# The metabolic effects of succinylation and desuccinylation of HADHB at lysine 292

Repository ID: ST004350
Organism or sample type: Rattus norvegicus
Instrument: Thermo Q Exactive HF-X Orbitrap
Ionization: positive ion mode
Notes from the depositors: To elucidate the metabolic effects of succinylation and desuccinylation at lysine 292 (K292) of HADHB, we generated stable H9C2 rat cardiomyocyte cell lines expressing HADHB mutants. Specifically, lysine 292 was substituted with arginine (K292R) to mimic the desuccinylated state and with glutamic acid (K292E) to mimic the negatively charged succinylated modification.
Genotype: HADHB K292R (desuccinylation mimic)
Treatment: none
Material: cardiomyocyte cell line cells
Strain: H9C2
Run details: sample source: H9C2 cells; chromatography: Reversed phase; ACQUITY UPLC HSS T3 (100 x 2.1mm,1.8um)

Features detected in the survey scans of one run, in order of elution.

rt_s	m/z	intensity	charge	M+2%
504	853.5605	1.0e6	1	18
505	788.6112	6.4e6	1	12
505	793.5671	4.8e6	1	10
505	809.5282	1.9e6	1	18
505	707.4611	6.9e5	-	-
505	692.5028	6.4e5	-	-
506	686.5385	2.2e6	1	-
507	749.5430	8.7e6	1	11
507	642.5162	3.8e6	1	9
507	765.5114	3.3e6	-	-
507	663.4430	1.7e6	1	12
507	766.5052	1.2e6	1	9
509	721.4868	6.3e6	1	14
509	707.5279	2.0e6	-	-
509	728.5916	1.1e6	1	-
509	77.8381	6.7e5	-	-
509	714.5710	5.9e5	1	-
510	599.4956	1.3e6	-	-
510	708.5194	9.5e5	1	13
510	83.0610	2.1e6	-	-
512	599.4882	1.1e6	-	-
513	662.4907	7.0e6	1	3
513	761.5834	1.8e6	-	-
513	786.5949	1.7e6	-	-
513	684.5644	1.2e6	1	-
513	670.5448	7.5e5	1	-
513	677.4572	4.9e6	1	18
517	413.2664	1.2e6	1	-
518	429.2412	1.4e6	1	-
518	391.2851	6.9e5	1	-
519	633.4348	5.8e6	1	16
519	128.1434	8.2e5	-	-
520	124.0868	6.1e6	1	-
520	113.1074	6.7e5	-	-
520	626.5190	6.5e5	1	-
520	640.5384	8.5e5	-	-
521	101.1077	6.5e5	-	-
523	97.0763	6.0e6	-	-
524	738.5468	8.9e6	-	-
524	146.9802	8.1e6	-	-
524	401.2886	7.8e6	-	-
524	84.9117	7.0e6	-	-
524	101.0716	6.1e6	-	-
524	793.5591	5.2e6	-	-
524	767.5735	4.4e6	-	-
524	127.1232	3.9e6	-	-
524	98.0715	3.4e6	-	-
524	136.9403	2.5e6	-	-
524	85.0765	2.2e6	-	-
524	123.0920	2.0e6	-	-
524	846.6546	1.3e6	-	-
525	730.5336	9.9e6	1	-
525	720.5509	8.7e6	1	-
525	184.0731	8.0e6	-	-
525	701.5636	5.5e6	1	-
525	196.9510	5.4e6	-	-
525	729.5851	5.0e6	-	-
525	716.5650	4.4e6	-	-
525	689.5615	4.3e6	-	-
525	663.4522	4.3e6	-	-
525	704.5247	3.7e6	-	-
525	373.2359	3.5e6	-	-
525	78.1734	2.7e6	-	-
525	84.5077	2.1e6	-	-
526	157.9880	9.5e6	-	-
526	401.7659	9.5e6	2	-
526	180.0450	8.1e6	-	-
526	352.3067	7.9e6	1	-
526	121.0235	7.6e6	-	-
526	205.0172	6.7e6	-	-
526	391.7786	6.3e6	-	-
526	707.5424	6.2e6	-	-
526	137.5297	6.0e6	-	-
526	394.7471	5.7e6	-	-
526	102.5325	5.7e6	-	-
526	466.3291	5.5e6	-	-
526	372.9636	5.4e6	-	-
526	313.9634	5.0e6	-	-
526	140.9857	5.0e6	-	-
526	398.7628	4.9e6	-	-
526	744.5565	4.7e6	-	-
526	195.0312	4.6e6	-	-
526	278.9714	4.6e6	-	-
526	172.9753	4.4e6	-	-
526	241.0501	4.3e6	-	-
526	419.7544	4.3e6	-	-
526	134.5298	4.2e6	-	-
526	241.0260	4.0e6	-	-
526	154.9781	3.8e6	-	-
526	103.0320	3.8e6	-	-
526	158.9726	3.4e6	-	-
526	403.7372	3.4e6	-	-
526	160.9840	3.1e6	-	-
526	341.3058	3.0e6	-	-
526	195.0209	2.8e6	-	-
526	502.2942	2.6e6	-	-
526	718.5315	2.5e6	-	-
526	371.2651	2.5e6	-	-
526	464.3146	2.4e6	-	-
526	98.9619	2.0e6	-	-
